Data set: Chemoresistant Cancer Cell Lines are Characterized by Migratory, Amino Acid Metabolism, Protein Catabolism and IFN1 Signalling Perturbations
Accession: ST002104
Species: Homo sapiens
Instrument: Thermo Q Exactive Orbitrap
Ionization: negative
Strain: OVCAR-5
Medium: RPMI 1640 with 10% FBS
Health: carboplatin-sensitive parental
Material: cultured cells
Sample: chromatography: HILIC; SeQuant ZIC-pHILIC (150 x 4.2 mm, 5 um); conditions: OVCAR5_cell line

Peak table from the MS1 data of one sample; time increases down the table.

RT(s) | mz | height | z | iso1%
182 | 847.5389 | 3.0e5 | - | -
182 | 95.8417 | 2.9e5 | - | -
182 | 832.5112 | 2.9e5 | - | -
182 | 547.2604 | 2.8e5 | - | -
182 | 187.8574 | 2.5e5 | - | -
183 | 758.4965 | 2.3e6 | 1 | 43
183 | 885.5471 | 2.0e6 | 1 | 52
183 | 835.5290 | 1.5e6 | 1 | 45
183 | 859.5323 | 1.3e6 | 1 | 54
183 | 392.7604 | 1.1e6 | 2 | 66
183 | 812.5436 | 9.6e5 | 1 | 62
183 | 393.7666 | 7.1e5 | 2 | 44
183 | 95.7304 | 5.1e5 | - | -
183 | 810.5285 | 5.0e5 | - | -
183 | 649.3881 | 4.4e5 | - | -
183 | 808.5092 | 3.6e5 | - | -
183 | 912.5642 | 3.2e5 | - | -
183 | 466.3058 | 2.8e5 | - | -
183 | 551.4307 | 2.5e5 | - | -
184 | 833.5167 | 2.8e6 | 1 | 61
184 | 887.5623 | 1.7e6 | 1 | 52
184 | 889.5766 | 1.2e6 | 1 | 55
184 | 814.5576 | 1.0e6 | 1 | 46
184 | 732.4807 | 9.1e5 | 1 | 63
184 | 784.5117 | 7.4e5 | 1 | 53
184 | 393.3730 | 6.1e5 | - | -
184 | 379.7524 | 6.0e5 | 2 | 56
184 | 87.3945 | 3.4e5 | - | -
184 | 280.6365 | 2.7e5 | - | -
184 | 449.2485 | 2.7e5 | - | -
184 | 456.6626 | 2.3e5 | - | -
185 | 365.3418 | 1.8e6 | 1 | 38
185 | 274.1255 | 1.4e6 | - | -
185 | 499.3787 | 8.2e5 | 1 | 42
185 | 272.1192 | 7.9e5 | - | -
185 | 496.5889 | 4.7e5 | - | -
185 | 655.4204 | 4.7e5 | - | -
185 | 807.5004 | 4.2e5 | - | -
185 | 143.1074 | 3.1e5 | - | -
185 | 391.3575 | 2.9e5 | - | -
185 | 171.1386 | 2.8e5 | - | -
185 | 87.3927 | 2.3e5 | - | -
186 | 494.5915 | 1.1e6 | - | -
186 | 337.3108 | 1.0e6 | 1 | 22
186 | 138.8598 | 8.8e5 | - | -
186 | 165.0404 | 3.1e5 | - | -
186 | 365.7312 | 1.0e6 | - | -
186 | 205.8669 | 7.5e5 | - | -
186 | 390.6999 | 5.2e5 | - | -
186 | 396.6934 | 3.8e5 | - | -
186 | 485.3624 | 3.7e5 | - | -
187 | 301.7668 | 2.0e6 | - | -
187 | 305.7628 | 1.8e6 | - | -
187 | 309.2797 | 1.5e6 | - | -
187 | 392.6974 | 1.3e6 | - | -
187 | 363.0458 | 1.2e6 | - | -
187 | 365.0431 | 1.0e6 | - | -
187 | 394.6952 | 9.0e5 | - | -
187 | 720.4905 | 8.0e5 | - | -
187 | 372.7330 | 7.8e5 | - | -
187 | 363.7327 | 6.5e5 | - | -
187 | 266.1201 | 5.4e5 | - | -
187 | 223.8097 | 3.1e5 | - | -
188 | 491.3150 | 1.5e6 | - | -
188 | 722.5107 | 9.7e5 | - | -
188 | 714.5068 | 7.0e5 | - | -
188 | 765.5234 | 5.8e5 | - | -
189 | 374.7313 | 1.3e6 | - | -
189 | 376.7296 | 8.8e5 | - | -
189 | 481.6286 | 5.0e5 | - | -
191 | 367.7291 | 7.9e5 | - | -
192 | 265.1935 | 2.7e6 | - | -
192 | 96.9564 | 1.5e6 | - | -
192 | 368.2880 | 1.3e6 | - | -
192 | 270.2515 | 9.7e5 | - | -
192 | 251.1319 | 7.4e5 | - | -
193 | 312.2986 | 1.0e6 | - | -
193 | 470.0948 | 7.8e5 | - | -
194 | 375.3107 | 2.5e6 | - | -
194 | 844.5695 | 1.5e6 | - | -
194 | 284.2504 | 1.1e6 | - | -
194 | 309.1732 | 1.0e6 | - | -
194 | 95.9488 | 9.6e5 | - | -
194 | 790.5239 | 8.3e5 | - | -
194 | 92.0670 | 7.3e5 | - | -
194 | 109.9675 | 5.5e5 | - | -
195 | 821.5729 | 2.8e6 | - | -
195 | 715.6073 | 1.6e6 | 1 | 57
195 | 259.1112 | 1.2e6 | - | -
195 | 130.0872 | 1.1e6 | - | -
195 | 258.2415 | 9.5e5 | - | -
195 | 280.2361 | 9.3e5 | - | -
196 | 819.5579 | 2.6e6 | - | -
196 | 444.0612 | 1.4e6 | - | -
196 | 267.2324 | 1.3e6 | - | -
196 | 596.4276 | 9.3e5 | - | -
197 | 641.5719 | 1.8e6 | 1 | 52
197 | 312.1715 | 1.4e6 | - | -
197 | 371.2787 | 1.2e6 | - | -
197 | 389.3267 | 1.0e6 | - | -
